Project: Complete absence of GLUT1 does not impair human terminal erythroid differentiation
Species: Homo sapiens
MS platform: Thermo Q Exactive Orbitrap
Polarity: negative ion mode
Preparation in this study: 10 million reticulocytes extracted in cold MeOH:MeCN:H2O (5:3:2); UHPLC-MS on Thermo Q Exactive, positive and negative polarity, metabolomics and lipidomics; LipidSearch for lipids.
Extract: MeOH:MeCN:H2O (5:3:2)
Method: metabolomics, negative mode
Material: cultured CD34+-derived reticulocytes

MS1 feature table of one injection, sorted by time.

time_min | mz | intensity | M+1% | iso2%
2.27 | 741.4977 | 1.6e4 | - | -
2.27 | 723.3873 | 1.5e4 | - | -
2.27 | 353.2079 | 1.2e4 | - | -
2.27 | 225.0309 | 1.1e4 | - | -
2.27 | 378.3028 | 1.0e4 | - | -
2.27 | 167.0189 | 9.6e3 | - | -
2.27 | 411.2337 | 8.9e3 | - | -
2.27 | 118.8981 | 8.4e3 | - | -
2.27 | 150.0005 | 7.5e3 | - | -
2.27 | 137.9851 | 6.1e3 | - | -
2.28 | 822.5359 | 2.7e4 | - | -
2.28 | 671.4156 | 2.6e4 | - | -
2.28 | 555.3317 | 2.1e4 | - | -
2.28 | 773.4839 | 2.0e4 | - | -
2.28 | 363.1844 | 1.9e4 | - | -
2.28 | 241.0383 | 1.8e4 | - | -
2.28 | 573.3094 | 1.4e4 | - | -
2.28 | 426.1867 | 1.4e4 | - | -
2.28 | 354.2022 | 1.3e4 | - | -
2.28 | 573.0898 | 1.1e4 | - | -
2.28 | 405.2860 | 9.2e3 | - | -
2.28 | 791.5565 | 9.0e3 | - | -
2.28 | 340.2388 | 8.8e3 | - | -
2.28 | 161.0991 | 8.1e3 | - | -
2.28 | 743.4873 | 7.8e3 | - | -
2.28 | 455.2471 | 7.5e3 | - | -
2.28 | 158.1255 | 6.8e3 | - | -
2.28 | 285.0828 | 6.8e3 | - | -
2.28 | 461.2030 | 5.3e3 | - | -
2.28 | 185.0808 | 7.6e3 | - | -
2.29 | 295.2274 | 4.9e4 | - | -
2.29 | 343.2668 | 2.6e4 | - | -
2.29 | 600.1091 | 1.9e4 | - | -
2.29 | 234.1493 | 1.6e4 | - | -
2.29 | 415.3175 | 1.2e4 | - | -
2.29 | 227.0558 | 8.9e3 | - | -
2.29 | 340.2027 | 7.5e3 | - | -
2.29 | 673.4810 | 6.4e3 | - | -
2.29 | 762.5641 | 6.2e3 | - | -
2.29 | 145.0312 | 4.5e3 | - | -
2.30 | 313.2382 | 4.9e4 | 18 | -
2.30 | 617.4815 | 3.4e4 | - | -
2.30 | 789.3514 | 2.1e4 | - | -
2.30 | 381.1952 | 2.0e4 | - | -
2.30 | 367.2143 | 1.4e4 | - | -
2.30 | 315.2536 | 1.3e4 | - | -
2.30 | 474.2215 | 9.5e3 | - | -
2.30 | 211.1695 | 8.9e3 | - | -
2.30 | 409.2535 | 8.6e3 | - | -
2.30 | 848.5511 | 7.8e3 | - | -
2.30 | 593.3921 | 6.3e3 | - | -
2.30 | 319.2274 | 6.0e3 | - | -
2.30 | 455.2677 | 3.9e4 | - | -
2.30 | 797.5320 | 3.1e4 | 55 | -
2.30 | 264.1602 | 2.2e4 | - | -
2.30 | 509.3275 | 1.6e4 | - | -
2.30 | 215.0916 | 8.7e3 | - | -
2.30 | 435.2598 | 6.6e3 | - | -
2.30 | 289.0868 | 6.3e3 | - | -
2.30 | 144.9220 | 5.7e3 | - | -
2.30 | 779.5161 | 5.4e3 | - | -
2.31 | 575.3139 | 2.3e4 | - | -
2.31 | 455.2762 | 2.2e4 | - | -
2.31 | 769.5018 | 1.8e4 | - | -
2.31 | 561.3791 | 5.6e3 | - | -
2.32 | 602.3331 | 2.6e4 | - | -
2.32 | 492.1262 | 2.5e4 | - | -
2.32 | 490.1292 | 2.4e4 | - | -
2.32 | 468.2335 | 1.2e4 | - | -
2.32 | 123.9005 | 1.1e4 | - | -
2.32 | 345.2825 | 9.6e3 | - | -
2.32 | 448.1869 | 8.4e3 | - | -
2.32 | 505.3745 | 3.1e4 | - | -
2.32 | 134.8636 | 2.7e4 | - | -
2.32 | 301.1655 | 2.5e4 | - | -
2.32 | 153.8672 | 2.3e4 | - | -
2.32 | 347.1711 | 2.2e4 | - | -
2.32 | 507.3105 | 2.0e4 | - | -
2.32 | 155.8643 | 1.6e4 | - | -
2.32 | 197.8069 | 1.6e4 | - | -
2.32 | 607.4427 | 1.4e4 | - | -
2.32 | 591.3894 | 9.5e3 | - | -
2.32 | 242.1755 | 8.1e3 | - | -
2.32 | 195.8099 | 7.9e3 | - | -
2.32 | 381.2596 | 6.8e3 | - | -
2.32 | 281.2117 | 6.2e3 | - | -
2.33 | 145.0492 | 2.9e4 | - | -
2.33 | 785.5061 | 9.5e3 | - | -
2.33 | 291.0693 | 8.1e3 | - | -
2.33 | 877.5078 | 6.7e3 | - | -
2.33 | 126.9035 | 6.5e3 | - | -
2.34 | 425.1848 | 4.1e4 | - | -
2.34 | 669.4005 | 3.6e4 | 39 | -
2.34 | 823.5476 | 2.6e4 | - | -
2.34 | 431.2160 | 1.5e4 | - | -
2.34 | 859.5334 | 1.4e4 | 54 | -
2.34 | 692.9727 | 1.0e4 | - | -
2.34 | 873.5640 | 1.0e4 | - | -
2.34 | 309.1735 | 1.0e4 | - | -
2.34 | 311.2588 | 9.3e3 | - | -
